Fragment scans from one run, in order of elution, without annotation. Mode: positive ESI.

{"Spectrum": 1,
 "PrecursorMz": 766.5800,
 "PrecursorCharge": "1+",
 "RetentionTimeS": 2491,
 "masses": [184.035, 480.373, 526.367, 625.546, 707.568],
 "heights": [100, 3, 13, 82, 3]}

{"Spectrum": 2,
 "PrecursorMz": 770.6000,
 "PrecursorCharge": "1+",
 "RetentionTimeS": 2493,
 "masses": [184.032, 185.018, 186.023, 386.229, 505.267, 629.549, 647.549, 727.502, 728.252],
 "heights": [54, 13, 4, 5, 4, 24, 11, 100, 4]}

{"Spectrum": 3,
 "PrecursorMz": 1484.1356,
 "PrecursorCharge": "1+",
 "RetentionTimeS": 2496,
 "masses": [692.560, 716.580, 717.567, 718.598, 730.688, 732.601, 742.606, 766.620, 767.637, 768.597, 780.671, 782.748, 792.596, 806.658, 901.727, 949.725, 975.695, 1425.204],
 "heights": [35, 27, 4, 100, 5, 8, 20, 76, 7, 48, 14, 5, 33, 5, 3, 11, 4, 10]}

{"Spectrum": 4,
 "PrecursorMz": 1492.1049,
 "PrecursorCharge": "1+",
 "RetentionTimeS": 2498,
 "masses": [718.761, 719.692, 720.710, 732.627, 733.784, 734.678, 744.614, 745.828, 746.731, 747.584, 748.665, 758.696, 759.663, 760.644, 772.712, 773.648, 774.675, 786.703],
 "heights": [40, 100, 34, 32, 21, 31, 18, 26, 56, 16, 18, 27, 18, 39, 52, 77, 54, 14]}

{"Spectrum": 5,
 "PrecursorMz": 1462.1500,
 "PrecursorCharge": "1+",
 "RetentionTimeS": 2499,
 "masses": [693.585, 716.564, 718.594, 719.578, 720.654, 732.580, 742.687, 743.592, 744.599, 745.639, 746.658, 757.694, 758.702, 769.714, 770.628, 901.752, 927.605, 1403.174],
 "heights": [11, 12, 96, 31, 19, 12, 12, 24, 100, 6, 17, 6, 13, 11, 6, 6, 8, 10]}

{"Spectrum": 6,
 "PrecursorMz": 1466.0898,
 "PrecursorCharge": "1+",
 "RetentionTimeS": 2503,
 "masses": [694.703, 704.603, 716.657, 718.658, 719.704, 720.694, 732.830, 733.750, 734.714, 746.636, 747.632, 748.657, 758.724, 760.806, 761.863, 774.875, 898.630, 931.825],
 "heights": [11, 10, 14, 47, 100, 38, 14, 12, 35, 30, 56, 47, 12, 12, 13, 10, 11, 9]}

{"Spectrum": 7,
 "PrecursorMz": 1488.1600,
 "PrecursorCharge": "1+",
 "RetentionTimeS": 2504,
 "masses": [716.665, 718.664, 719.624, 720.605, 733.670, 742.609, 743.734, 744.655, 745.644, 746.684, 768.646, 769.645, 770.702, 772.654, 783.764, 784.646, 952.797, 1429.078],
 "heights": [11, 50, 100, 52, 12, 24, 9, 19, 8, 26, 72, 98, 64, 17, 19, 10, 10, 17]}

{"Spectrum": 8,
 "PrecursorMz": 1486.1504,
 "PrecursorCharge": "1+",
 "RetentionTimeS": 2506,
 "masses": [692.723, 718.610, 719.672, 720.669, 732.669, 742.660, 744.714, 767.687, 768.615, 769.737, 770.729, 782.711, 794.777, 901.693, 951.707, 1427.203],
 "heights": [3, 79, 6, 4, 13, 5, 7, 4, 100, 9, 3, 15, 5, 8, 7, 8]}

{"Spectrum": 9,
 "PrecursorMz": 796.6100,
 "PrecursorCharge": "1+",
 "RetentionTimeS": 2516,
 "masses": [184.043, 185.038, 186.045, 655.582, 753.534],
 "heights": [100, 22, 5, 4, 12]}

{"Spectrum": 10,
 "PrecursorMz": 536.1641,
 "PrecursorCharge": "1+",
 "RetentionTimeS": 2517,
 "masses": [149.045, 167.055, 221.084, 223.064, 225.043, 239.095, 281.051, 299.062, 326.966, 341.018, 344.977, 359.028, 403.240, 415.036, 423.208, 424.212, 479.271, 480.274],
 "heights": [52, 17, 11, 7, 7, 6, 62, 100, 5, 6, 37, 12, 8, 13, 22, 6, 68, 25]}

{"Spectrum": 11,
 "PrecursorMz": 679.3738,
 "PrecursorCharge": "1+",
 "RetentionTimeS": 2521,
 "masses": [184.070, 305.289, 322.016, 323.284, 623.466, 662.309],
 "heights": [3, 18, 36, 100, 9, 87]}

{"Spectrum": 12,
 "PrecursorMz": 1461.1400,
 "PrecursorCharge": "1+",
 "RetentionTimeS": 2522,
 "masses": [692.608, 693.676, 718.624, 719.622, 732.671, 733.739, 742.641, 743.605, 756.668, 757.631, 768.698, 769.614, 782.712, 783.713, 901.805, 925.764, 926.716, 1402.249],
 "heights": [34, 24, 100, 93, 8, 8, 60, 72, 14, 14, 39, 44, 7, 6, 7, 8, 6, 15]}

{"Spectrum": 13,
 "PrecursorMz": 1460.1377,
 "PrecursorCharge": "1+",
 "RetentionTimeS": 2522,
 "masses": [692.574, 706.680, 716.752, 718.585, 732.705, 742.589, 743.715, 744.603, 756.646, 768.691, 770.593, 782.647, 901.774, 925.801, 951.787, 1401.131],
 "heights": [26, 5, 3, 100, 11, 68, 4, 6, 11, 42, 3, 4, 4, 7, 3, 8]}

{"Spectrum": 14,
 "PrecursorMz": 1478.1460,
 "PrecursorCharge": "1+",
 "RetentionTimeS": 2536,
 "masses": [718.650, 732.653, 734.717, 744.666, 760.640, 761.683, 774.707, 901.709, 943.729, 1419.225],
 "heights": [100, 11, 7, 13, 75, 5, 12, 4, 11, 7]}

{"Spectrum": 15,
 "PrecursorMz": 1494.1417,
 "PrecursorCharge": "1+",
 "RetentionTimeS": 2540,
 "masses": [733.635, 734.633, 748.689, 760.649, 774.648, 917.680, 943.828, 1435.312],
 "heights": [4, 89, 13, 100, 14, 6, 5, 6]}

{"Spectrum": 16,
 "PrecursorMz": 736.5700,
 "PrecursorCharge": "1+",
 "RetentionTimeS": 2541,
 "masses": [184.073, 185.077, 186.078],
 "heights": [100, 25, 11]}

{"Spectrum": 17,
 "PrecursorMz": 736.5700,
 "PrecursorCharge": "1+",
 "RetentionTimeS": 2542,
 "masses": [184.024, 185.016, 186.033, 359.282, 378.244, 718.515],
 "heights": [100, 29, 11, 5, 14, 3]}

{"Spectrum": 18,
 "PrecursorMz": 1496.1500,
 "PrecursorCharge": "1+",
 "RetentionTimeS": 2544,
 "masses": [734.613, 735.626, 736.614, 748.628, 749.649, 750.739, 760.627, 761.636, 762.645, 774.652, 775.654, 776.745, 918.647, 919.717, 944.784, 945.752, 1437.143],
 "heights": [48, 86, 52, 7, 13, 8, 56, 100, 60, 9, 13, 8, 6, 5, 6, 5, 11]}

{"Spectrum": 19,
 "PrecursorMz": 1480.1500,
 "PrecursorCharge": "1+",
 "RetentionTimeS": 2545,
 "masses": [718.648, 719.656, 720.712, 734.633, 735.631, 736.643, 744.733, 745.656, 746.675, 760.648, 761.675, 762.649, 774.633, 775.751, 776.684, 944.792, 945.828, 1421.255],
 "heights": [56, 100, 59, 26, 14, 12, 20, 28, 32, 51, 81, 39, 9, 11, 10, 13, 10, 17]}

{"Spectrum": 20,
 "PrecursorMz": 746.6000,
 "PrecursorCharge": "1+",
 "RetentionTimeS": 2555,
 "masses": [184.043, 185.014, 186.023, 386.254, 605.545, 623.548, 703.508],
 "heights": [100, 20, 7, 4, 10, 5, 59]}

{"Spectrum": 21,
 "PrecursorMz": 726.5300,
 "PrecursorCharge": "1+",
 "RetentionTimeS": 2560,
 "masses": [361.276, 362.291, 363.276, 364.272, 365.269, 366.273, 585.571, 708.575],
 "heights": [16, 33, 23, 71, 100, 56, 3, 34]}

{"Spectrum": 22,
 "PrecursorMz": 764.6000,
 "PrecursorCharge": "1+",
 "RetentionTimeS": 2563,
 "masses": [125.000, 184.073, 185.077, 186.078, 187.081],
 "heights": [5, 100, 42, 46, 10]}

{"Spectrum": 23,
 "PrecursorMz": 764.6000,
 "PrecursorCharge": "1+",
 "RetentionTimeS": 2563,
 "masses": [184.031, 185.009, 186.008, 187.015, 623.591, 705.584, 721.589],
 "heights": [100, 48, 44, 12, 5, 10, 4]}

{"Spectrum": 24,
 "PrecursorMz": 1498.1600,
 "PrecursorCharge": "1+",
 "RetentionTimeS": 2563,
 "masses": [184.073, 185.077, 186.078],
 "heights": [100, 25, 13]}

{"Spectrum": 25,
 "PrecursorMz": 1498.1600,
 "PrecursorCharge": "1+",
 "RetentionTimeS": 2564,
 "masses": [734.660, 735.615, 736.626, 737.654, 738.680, 749.663, 750.761, 751.714, 760.762, 761.699, 762.661, 763.668, 764.650, 775.752, 776.750, 777.786, 920.804, 1439.359],
 "heights": [17, 76, 90, 60, 19, 10, 12, 13, 19, 64, 100, 73, 30, 9, 11, 11, 6, 12]}

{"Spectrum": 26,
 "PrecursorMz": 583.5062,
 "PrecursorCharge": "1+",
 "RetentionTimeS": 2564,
 "masses": [171.097, 201.107, 203.142, 261.270, 267.207, 269.207, 271.240, 277.243, 279.251, 285.165, 287.217, 305.263, 425.465, 491.508, 509.504, 527.392, 547.581, 565.518],
 "heights": [4, 4, 8, 5, 6, 19, 5, 6, 100, 15, 7, 4, 4, 14, 8, 16, 6, 30]}

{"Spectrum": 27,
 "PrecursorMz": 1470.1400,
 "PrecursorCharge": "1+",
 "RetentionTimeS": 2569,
 "masses": [734.644, 735.626, 736.614, 748.731, 749.652, 750.724, 918.763, 919.825, 1411.245],
 "heights": [56, 100, 63, 10, 13, 7, 5, 5, 9]}

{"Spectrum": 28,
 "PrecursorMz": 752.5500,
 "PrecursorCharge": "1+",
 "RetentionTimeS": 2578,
 "masses": [361.255, 362.255, 363.250, 364.237, 365.244, 366.253, 387.274, 388.280, 389.293, 390.254, 391.253, 392.243, 611.550, 734.573],
 "heights": [16, 26, 16, 55, 71, 36, 18, 36, 29, 62, 100, 55, 15, 53]}

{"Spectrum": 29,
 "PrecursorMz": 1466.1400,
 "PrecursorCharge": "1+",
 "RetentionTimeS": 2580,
 "masses": [704.607, 705.692, 706.626, 720.715, 731.692, 732.697, 734.611, 735.679, 760.640, 761.659, 762.647, 774.666, 889.715, 917.801, 918.742, 943.763, 944.835, 1407.291],
 "heights": [12, 37, 100, 14, 10, 22, 22, 7, 84, 39, 24, 13, 7, 10, 12, 17, 13, 7]}

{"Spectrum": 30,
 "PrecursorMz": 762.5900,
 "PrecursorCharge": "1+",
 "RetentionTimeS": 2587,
 "masses": [184.038, 184.994, 186.017],
 "heights": [100, 30, 11]}

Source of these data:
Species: Homo sapiens
Acquired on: LTQ Orbitrap Velos
Preparation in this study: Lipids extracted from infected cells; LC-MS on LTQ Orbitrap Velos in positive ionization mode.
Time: 48 h post-infection
Material: cells
Strain: 2B4
Dose: MOI 5
Treatment: icSARS-CoV delta ORF6 mutant infection
Method: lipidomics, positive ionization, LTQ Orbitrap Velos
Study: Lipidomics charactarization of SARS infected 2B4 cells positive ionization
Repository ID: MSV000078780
